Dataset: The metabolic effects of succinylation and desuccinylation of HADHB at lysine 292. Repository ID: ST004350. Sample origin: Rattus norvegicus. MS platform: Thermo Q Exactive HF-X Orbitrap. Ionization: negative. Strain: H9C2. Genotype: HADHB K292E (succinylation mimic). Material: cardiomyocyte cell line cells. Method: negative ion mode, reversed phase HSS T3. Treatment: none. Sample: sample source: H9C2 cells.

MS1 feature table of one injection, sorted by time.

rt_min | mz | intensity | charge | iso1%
7.15 | 321.1725 | 1.0e6 | - | -
7.15 | 345.2429 | 8.3e5 | - | -
7.15 | 411.2296 | 6.5e5 | - | -
7.15 | 734.5131 | 5.3e5 | - | -
7.16 | 335.2371 | 1.2e6 | - | -
7.16 | 140.9818 | 4.5e5 | - | -
7.17 | 440.3419 | 5.8e6 | 1 | 37
7.17 | 760.6424 | 2.8e6 | - | -
7.17 | 415.2923 | 2.4e6 | - | -
7.17 | 297.2798 | 2.1e6 | 1 | 29
7.17 | 573.0875 | 2.1e6 | - | -
7.17 | 425.3197 | 1.9e6 | - | -
7.17 | 416.2990 | 1.8e6 | - | -
7.17 | 759.6415 | 1.6e6 | - | -
7.17 | 575.0883 | 1.4e6 | 1 | 43
7.17 | 426.3241 | 1.3e6 | - | -
7.17 | 378.3085 | 9.2e5 | - | -
7.17 | 333.2088 | 9.1e5 | - | -
7.17 | 295.1746 | 8.4e5 | - | -
7.17 | 342.2644 | 7.5e5 | - | -
7.17 | 491.3414 | 6.3e5 | - | -
7.17 | 418.8629 | 5.2e5 | - | -
7.17 | 386.2355 | 4.9e5 | - | -
7.17 | 271.1923 | 4.5e5 | - | -
7.19 | 362.2354 | 4.9e6 | - | -
7.19 | 299.2026 | 4.5e6 | 1 | 29
7.19 | 83.0239 | 2.8e6 | - | -
7.19 | 225.1849 | 2.5e6 | 1 | 19
7.19 | 416.8651 | 4.7e5 | - | -
7.19 | 241.0386 | 4.4e5 | - | -
7.19 | 798.5302 | 4.4e5 | - | -
7.20 | 281.1223 | 1.8e6 | - | -
7.20 | 302.0160 | 6.0e5 | - | -
7.20 | 617.0992 | 5.2e5 | - | -
7.21 | 573.4855 | 1.3e6 | - | -
7.21 | 333.2202 | 1.3e6 | - | -
7.21 | 251.1281 | 5.4e5 | - | -
7.22 | 544.3001 | 1.8e6 | 1 | 17
7.22 | 450.2994 | 8.0e5 | - | -
7.22 | 167.0704 | 5.3e5 | - | -
7.24 | 321.2098 | 8.7e5 | - | -
7.24 | 599.4977 | 6.0e5 | - | -
7.25 | 353.2008 | 5.7e6 | 1 | 19
7.25 | 579.2561 | 1.3e6 | - | -
7.25 | 214.1903 | 1.2e6 | - | -
7.25 | 574.4837 | 1.2e6 | 1 | 31
7.26 | 572.4839 | 3.3e6 | - | -
7.26 | 345.2085 | 2.8e6 | 1 | 23
7.26 | 421.2251 | 1.7e6 | 1 | 16
7.26 | 375.0329 | 1.4e6 | 1 | 34
7.26 | 483.0401 | 1.1e6 | - | -
7.26 | 321.1749 | 1.0e6 | - | -
7.26 | 485.0358 | 6.4e5 | - | -
7.26 | 368.2801 | 4.5e5 | - | -
7.26 | 265.1326 | 4.2e5 | - | -
7.28 | 271.2283 | 5.2e6 | 1 | 17
7.28 | 335.1900 | 2.6e6 | - | -
7.28 | 449.0610 | 2.4e6 | - | -
7.28 | 417.1702 | 1.9e6 | - | -
7.28 | 267.1956 | 1.0e6 | - | -
7.28 | 363.1847 | 7.0e5 | - | -
7.28 | 369.3011 | 6.6e5 | - | -
7.28 | 323.1345 | 5.7e5 | - | -
7.28 | 411.1497 | 5.3e5 | - | -
7.29 | 525.0514 | 3.3e6 | 1 | 37
7.29 | 381.1959 | 1.7e6 | - | -
7.29 | 356.2818 | 1.6e6 | - | -
7.29 | 615.0991 | 1.4e6 | 1 | 54
7.29 | 398.9179 | 9.9e5 | - | -
7.29 | 396.9201 | 9.3e5 | - | -
7.29 | 440.3389 | 8.4e5 | - | -
7.29 | 461.2880 | 8.2e5 | - | -
7.29 | 313.2748 | 7.7e5 | - | -
7.29 | 400.2506 | 7.0e5 | - | -
7.29 | 430.8818 | 6.5e5 | - | -
7.29 | 387.0024 | 5.4e5 | - | -
7.29 | 246.8531 | 5.3e5 | - | -
7.29 | 418.9681 | 5.1e5 | - | -
7.29 | 389.0003 | 4.9e5 | - | -
7.29 | 434.8746 | 4.8e5 | - | -
7.29 | 460.3110 | 4.2e5 | - | -
7.29 | 456.9215 | 4.1e5 | - | -
7.30 | 119.0337 | 4.5e6 | - | -
7.30 | 83.0241 | 4.5e6 | - | -
7.30 | 311.2942 | 4.4e6 | 1 | 23
7.30 | 84.0081 | 3.3e6 | - | -
7.30 | 397.2253 | 1.8e6 | 1 | 30
7.30 | 596.5239 | 1.1e6 | 1 | 34
7.30 | 420.9647 | 8.7e5 | - | -
7.30 | 297.2258 | 8.6e5 | - | -
7.30 | 432.8764 | 6.6e5 | 3 | 95
7.30 | 400.9132 | 5.0e5 | - | -
7.30 | 669.1709 | 4.6e5 | - | -
7.30 | 454.9255 | 4.2e5 | - | -
7.31 | 145.0505 | 2.0e6 | - | -
7.31 | 157.0508 | 9.2e5 | - | -
7.31 | 536.5048 | 5.9e5 | - | -
7.31 | 401.0196 | 4.8e5 | - | -
7.31 | 432.9824 | 4.7e5 | - | -
7.31 | 561.2343 | 4.3e5 | - | -
7.31 | 414.9294 | 4.1e5 | - | -
7.33 | 465.3037 | 3.8e6 | 1 | 28
7.33 | 369.1416 | 2.6e6 | 1 | 34
7.33 | 313.2369 | 1.9e6 | - | -
7.33 | 771.5228 | 1.4e6 | - | -
7.33 | 277.1818 | 1.4e6 | - | -
7.33 | 333.2089 | 1.2e6 | - | -
7.33 | 700.5319 | 1.1e6 | - | -
7.33 | 776.5639 | 9.9e5 | - | -
7.33 | 410.9365 | 7.8e5 | - | -
7.33 | 441.2523 | 7.8e5 | - | -
7.33 | 412.9323 | 6.9e5 | - | -
7.33 | 371.2374 | 6.8e5 | - | -
7.33 | 760.5283 | 6.6e5 | - | -
7.33 | 484.0405 | 5.2e5 | - | -
7.33 | 344.2260 | 4.3e5 | - | -
7.34 | 413.2468 | 5.3e6 | 1 | 29
7.34 | 314.2153 | 3.7e6 | 1 | 20
7.34 | 339.2888 | 2.1e6 | - | -
7.34 | 337.1843 | 1.7e6 | 1 | 22
7.34 | 147.0839 | 1.3e6 | - | -
7.34 | 507.0827 | 1.0e6 | - | -
7.34 | 393.3357 | 1.0e6 | 1 | 31
7.34 | 327.1791 | 1.0e6 | - | -
7.34 | 226.0068 | 9.1e5 | - | -
7.34 | 337.1514 | 8.6e5 | - | -
7.34 | 363.2415 | 8.1e5 | - | -
7.34 | 422.9610 | 7.4e5 | - | -
7.34 | 508.0829 | 6.1e5 | - | -
7.34 | 336.1936 | 5.9e5 | - | -
7.34 | 443.2477 | 5.6e5 | - | -
7.34 | 282.1902 | 5.3e5 | - | -
7.34 | 227.0043 | 5.0e5 | - | -
7.34 | 818.5950 | 4.3e5 | - | -
7.34 | 187.0965 | 4.2e5 | - | -
7.35 | 277.2164 | 5.4e6 | 1 | 22
7.35 | 312.2535 | 2.4e6 | 1 | 19
7.35 | 251.2007 | 2.4e6 | 1 | 13
7.35 | 480.3102 | 1.0e6 | 1 | 27
7.35 | 776.5539 | 9.8e5 | - | -
7.35 | 91.0208 | 7.1e5 | - | -
7.35 | 764.5304 | 6.5e5 | 1 | 39
7.35 | 434.9780 | 6.4e5 | - | -
7.35 | 382.2967 | 5.8e5 | - | -
7.35 | 507.0279 | 5.6e5 | - | -
7.36 | 556.3774 | 4.3e5 | - | -
7.38 | 149.0089 | 2.7e6 | - | -
7.38 | 497.0895 | 2.1e6 | 1 | 40
7.38 | 225.0615 | 1.6e6 | - | -
7.38 | 353.1732 | 1.1e6 | - | -
7.38 | 166.0392 | 1.1e6 | - | -
7.38 | 167.0369 | 1.1e6 | - | -
7.38 | 171.1016 | 8.4e5 | - | -
7.39 | 358.2970 | 2.1e6 | - | -
7.39 | 285.2428 | 1.8e6 | - | -
7.39 | 334.2503 | 1.7e6 | 1 | 20
7.39 | 237.1308 | 1.4e6 | - | -
7.39 | 489.2764 | 9.5e5 | 1 | 39
7.40 | 439.2607 | 1.0e6 | - | -
7.40 | 446.8933 | 4.4e5 | - | -
7.41 | 337.2048 | 3.7e6 | 1 | 19
7.41 | 96.9588 | 1.9e6 | - | -
7.41 | 771.5123 | 1.5e6 | - | -
7.41 | 653.3007 | 1.1e6 | 1 | 31
7.41 | 376.2515 | 9.4e5 | - | -
7.41 | 349.2055 | 9.1e5 | - | -
7.41 | 426.9479 | 6.7e5 | - | -
7.41 | 361.2055 | 6.4e5 | - | -
7.41 | 367.2304 | 5.9e5 | - | -
7.41 | 691.1035 | 5.4e5 | - | -
7.41 | 458.9158 | 4.7e5 | - | -
7.43 | 388.2520 | 3.6e6 | 1 | 20
7.43 | 335.1701 | 2.3e6 | 1 | 23
7.43 | 509.2884 | 2.2e6 | 1 | 35
7.43 | 459.4329 | 1.8e6 | - | -
7.43 | 289.2354 | 1.6e6 | - | -
7.43 | 379.2190 | 1.2e6 | - | -
7.43 | 372.2554 | 1.0e6 | - | -
7.43 | 457.4217 | 8.1e5 | - | -
7.43 | 338.2712 | 6.7e5 | - | -
7.43 | 675.0726 | 6.1e5 | - | -
7.43 | 561.2272 | 4.2e5 | - | -
7.44 | 281.2105 | 2.3e6 | - | -
7.44 | 505.1703 | 1.8e6 | 1 | 40
7.44 | 255.1969 | 8.1e5 | - | -
7.44 | 326.2712 | 6.9e5 | - | -
7.44 | 465.0829 | 5.4e5 | - | -
7.44 | 275.2190 | 5.3e5 | - | -
7.44 | 87.0025 | 4.8e5 | - | -
7.44 | 287.2223 | 4.6e5 | - | -
7.44 | 428.8722 | 4.4e5 | - | -
7.45 | 351.1645 | 5.0e6 | 1 | 20
7.45 | 436.9719 | 2.4e6 | 1 | 19
7.45 | 633.2075 | 1.6e6 | - | -
7.45 | 599.2472 | 1.5e6 | - | -
7.45 | 280.8138 | 1.5e6 | - | -
7.45 | 487.1577 | 1.4e6 | 1 | 38
7.45 | 585.0153 | 1.4e6 | 1 | 48
7.45 | 631.2106 | 1.2e6 | - | -
7.45 | 597.2521 | 9.5e5 | - | -
7.45 | 601.2509 | 9.0e5 | - | -
7.45 | 282.8095 | 8.8e5 | - | -
7.45 | 278.8162 | 8.3e5 | - | -
7.45 | 424.9528 | 7.0e5 | - | -
7.45 | 412.3055 | 6.4e5 | - | -
7.45 | 637.2023 | 5.2e5 | - | -
7.45 | 80.9642 | 4.3e5 | - | -
7.46 | 340.2028 | 3.6e6 | - | -
7.46 | 774.5452 | 1.7e6 | - | -
7.46 | 381.2314 | 1.5e6 | - | -
7.46 | 635.2046 | 1.5e6 | - | -
7.46 | 465.9803 | 9.6e5 | - | -
7.46 | 450.9926 | 6.3e5 | - | -
7.46 | 420.2425 | 5.2e5 | - | -
7.46 | 446.3759 | 4.6e5 | - | -
7.46 | 342.2098 | 4.4e5 | - | -
7.48 | 463.0113 | 5.9e6 | 1 | 16
7.48 | 461.0125 | 3.2e6 | 1 | 20
7.48 | 467.0056 | 2.2e6 | - | -
7.48 | 309.2431 | 1.9e6 | - | -
7.48 | 409.1730 | 1.8e6 | - | -
7.48 | 647.1071 | 1.4e6 | - | -
7.48 | 427.1802 | 1.2e6 | - | -
7.48 | 384.3124 | 1.2e6 | - | -
7.48 | 385.2528 | 8.9e5 | - | -
7.48 | 265.2530 | 8.8e5 | - | -
7.48 | 463.1600 | 8.8e5 | - | -
7.48 | 360.2676 | 8.4e5 | - | -
7.48 | 448.9955 | 8.1e5 | - | -
7.48 | 279.0903 | 7.5e5 | - | -
7.48 | 335.1541 | 7.4e5 | - | -
7.48 | 417.0308 | 6.0e5 | - | -
7.48 | 402.9852 | 5.5e5 | - | -
7.48 | 443.9640 | 4.9e5 | - | -
7.48 | 357.0772 | 4.9e5 | - | -
7.49 | 378.2135 | 4.8e6 | - | -
7.49 | 467.9798 | 9.9e5 | - | -
7.49 | 297.2798 | 7.1e5 | - | -
7.49 | 341.1964 | 6.8e5 | - | -
7.49 | 470.9303 | 5.5e5 | - | -
7.49 | 341.3052 | 5.5e5 | - | -
7.49 | 469.9788 | 4.9e5 | - | -
7.50 | 381.1952 | 1.4e6 | - | -
7.50 | 428.0582 | 1.0e6 | - | -
7.50 | 498.9690 | 1.0e6 | - | -
7.50 | 444.9573 | 9.7e5 | - | -
7.50 | 311.2945 | 9.4e5 | - | -
7.50 | 314.0780 | 9.2e5 | - | -
7.50 | 496.9711 | 8.3e5 | - | -
7.50 | 377.1815 | 7.5e5 | - | -
7.50 | 439.3044 | 6.2e5 | - | -
7.50 | 623.2503 | 5.2e5 | - | -
7.50 | 494.9726 | 4.3e5 | - | -
7.52 | 297.0471 | 3.6e6 | 1 | 30
7.52 | 313.0791 | 3.2e6 | - | -
7.52 | 347.2246 | 3.1e6 | 1 | 22
7.52 | 363.2222 | 2.9e6 | - | -
7.52 | 358.2425 | 2.8e6 | 1 | 24
7.52 | 321.2081 | 2.2e6 | 1 | 20
7.52 | 363.1838 | 1.5e6 | 1 | 21
7.52 | 437.2903 | 1.5e6 | - | -
7.52 | 474.9266 | 1.4e6 | 1 | 17
7.52 | 225.0248 | 1.3e6 | - | -
7.52 | 443.2237 | 1.3e6 | 1 | 33
7.52 | 296.2053 | 1.1e6 | - | -
7.52 | 649.1095 | 1.1e6 | - | -
7.52 | 91.0207 | 1.0e6 | - | -
7.52 | 371.0646 | 8.6e5 | 1 | 40
7.52 | 648.1072 | 8.4e5 | - | -
7.52 | 657.2173 | 7.6e5 | - | -
7.52 | 476.3404 | 6.4e5 | - | -
7.52 | 373.2413 | 5.5e5 | - | -
7.52 | 500.9657 | 5.3e5 | - | -
7.52 | 410.9968 | 5.0e5 | - | -
7.52 | 381.3721 | 4.9e5 | - | -
7.52 | 389.2182 | 4.9e5 | - | -
7.52 | 650.1039 | 4.8e5 | - | -
7.52 | 625.2512 | 4.6e5 | - | -
7.52 | 166.0390 | 4.4e5 | - | -
7.52 | 93.0002 | 4.3e5 | - | -
7.53 | 403.0106 | 3.0e6 | 1 | 20
7.53 | 442.9593 | 3.0e6 | - | -
7.53 | 472.9280 | 1.3e6 | - | -
7.53 | 299.2218 | 7.0e5 | - | -
7.53 | 392.2300 | 5.8e5 | - | -
7.53 | 434.0210 | 5.8e5 | - | -
7.54 | 405.0092 | 5.6e6 | 1 | 17
7.54 | 438.9686 | 5.3e6 | 1 | 16
7.54 | 394.1905 | 3.2e6 | 1 | 20
7.54 | 583.4932 | 7.4e5 | - | -
7.54 | 355.2841 | 7.4e5 | - | -
7.54 | 425.2580 | 5.3e5 | - | -
7.55 | 409.0010 | 2.0e6 | - | -
7.55 | 433.0468 | 1.8e6 | - | -
7.55 | 432.0245 | 7.3e5 | - | -
7.55 | 369.0276 | 6.5e5 | - | -
7.55 | 430.0266 | 5.5e5 | - | -
7.55 | 367.0313 | 5.1e5 | - | -
7.55 | 409.2036 | 5.1e5 | - | -
7.57 | 427.0523 | 5.1e6 | - | -
7.57 | 353.1998 | 2.5e6 | 1 | 18
7.57 | 393.2143 | 1.7e6 | 1 | 27
7.57 | 372.2556 | 9.6e5 | - | -
7.57 | 586.5000 | 5.2e5 | - | -
7.57 | 477.0277 | 4.8e5 | - | -
7.57 | 615.1046 | 4.6e5 | - | -
7.57 | 371.0256 | 4.4e5 | - | -
7.58 | 84.0079 | 4.8e6 | - | -
7.58 | 145.0505 | 4.5e6 | - | -
7.58 | 131.0352 | 3.1e6 | - | -
7.58 | 291.2316 | 2.4e6 | - | -
7.58 | 87.0023 | 1.8e6 | - | -
7.58 | 157.0509 | 1.6e6 | - | -
7.58 | 121.0285 | 1.5e6 | - | -
7.58 | 171.1378 | 8.3e5 | - | -
7.58 | 339.2510 | 7.5e5 | - | -
7.58 | 135.0300 | 7.4e5 | - | -
7.58 | 157.0861 | 5.1e5 | - | -
7.58 | 469.0007 | 4.7e5 | - | -
7.58 | 367.3581 | 4.2e5 | - | -
7.58 | 336.2298 | 4.2e5 | - | -
7.59 | 683.2341 | 1.2e6 | - | -
7.59 | 649.2694 | 1.1e6 | - | -
7.59 | 685.2292 | 8.5e5 | - | -
7.59 | 325.2384 | 8.3e5 | - | -
7.59 | 364.2241 | 8.0e5 | - | -
7.59 | 400.9926 | 7.4e5 | - | -
7.60 | 431.0975 | 8.7e5 | - | -
7.60 | 384.2575 | 6.2e5 | - | -
7.60 | 372.2213 | 4.2e5 | - | -
7.62 | 361.2422 | 1.3e6 | - | -
7.62 | 406.2746 | 8.9e5 | - | -
7.62 | 521.1348 | 7.7e5 | - | -
7.62 | 452.9843 | 6.9e5 | - | -
7.62 | 391.2337 | 6.2e5 | - | -
7.62 | 454.9782 | 5.8e5 | - | -
7.62 | 543.4077 | 5.3e5 | - | -
7.63 | 609.5099 | 1.5e6 | 1 | 42
7.63 | 285.2427 | 1.5e6 | 1 | 16
7.63 | 397.2245 | 7.9e5 | - | -
7.63 | 391.2709 | 7.3e5 | - | -
7.63 | 427.2983 | 6.8e5 | - | -
7.63 | 593.3060 | 5.5e5 | - | -
7.63 | 251.2372 | 5.2e5 | - | -
7.63 | 738.5042 | 4.1e5 | - | -
7.64 | 295.2280 | 5.7e6 | 1 | 18
7.64 | 571.4929 | 3.9e6 | - | -
7.64 | 559.4905 | 3.6e6 | 1 | 45
7.64 | 774.5456 | 2.6e6 | - | -
7.64 | 724.5199 | 1.5e6 | - | -
7.64 | 392.1927 | 1.1e6 | - | -
7.64 | 736.5266 | 9.9e5 | 1 | 36
7.64 | 744.5521 | 5.5e5 | - | -
7.64 | 767.5465 | 4.8e5 | - | -
7.64 | 792.5563 | 4.2e5 | - | -
7.65 | 776.5529 | 1.1e6 | - | -
7.65 | 557.4784 | 8.7e5 | 1 | 46
7.65 | 790.5369 | 7.6e5 | - | -
7.65 | 762.5149 | 5.3e5 | - | -
7.65 | 760.5184 | 4.1e5 | - | -
7.67 | 379.1983 | 3.4e6 | 1 | 22
7.67 | 311.2585 | 3.4e6 | 1 | 18
7.67 | 428.2809 | 2.0e6 | - | -
7.67 | 313.2756 | 1.7e6 | 1 | 18
7.67 | 344.2432 | 1.4e6 | 1 | 25
7.67 | 341.2697 | 1.2e6 | - | -
7.67 | 375.2573 | 9.4e5 | - | -
7.67 | 583.4925 | 4.9e5 | - | -
7.68 | 323.2581 | 4.6e6 | 1 | 22
7.68 | 279.2687 | 2.7e6 | 1 | 20
7.68 | 335.2261 | 1.9e6 | - | -
7.68 | 356.2273 | 1.2e6 | - | -
7.68 | 354.3013 | 7.5e5 | - | -
7.68 | 421.0198 | 7.2e5 | - | -
7.68 | 355.2635 | 5.9e5 | - | -
7.68 | 381.2480 | 4.5e5 | - | -
7.69 | 339.3251 | 2.2e6 | 1 | 24
7.69 | 337.1983 | 1.2e6 | - | -
7.69 | 112.0505 | 6.2e5 | - | -
7.69 | 408.1705 | 5.9e5 | - | -
7.70 | 299.2578 | 3.4e6 | 1 | 19
7.70 | 431.0464 | 3.0e6 | 1 | 15
7.70 | 411.1509 | 1.7e6 | 1 | 35
7.70 | 399.2681 | 1.6e6 | - | -
7.70 | 221.1022 | 1.1e6 | - | -
7.70 | 521.0836 | 1.0e6 | 1 | 37
7.70 | 581.1016 | 4.7e5 | - | -
7.70 | 491.3402 | 4.2e5 | - | -
7.72 | 149.0089 | 3.4e6 | - | -
7.72 | 325.2735 | 2.7e6 | 1 | 20
7.72 | 365.3416 | 2.3e6 | 1 | 30
7.72 | 375.1840 | 1.7e6 | 1 | 30
7.72 | 166.0393 | 1.5e6 | - | -
7.72 | 91.0206 | 1.4e6 | - | -
7.72 | 719.1480 | 1.4e6 | 1 | 68
7.72 | 167.0369 | 1.1e6 | - | -
7.72 | 225.0615 | 7.8e5 | - | -
7.72 | 441.0685 | 5.8e5 | - | -
7.72 | 417.0250 | 4.9e5 | - | -
7.73 | 415.3064 | 2.5e6 | 1 | 27
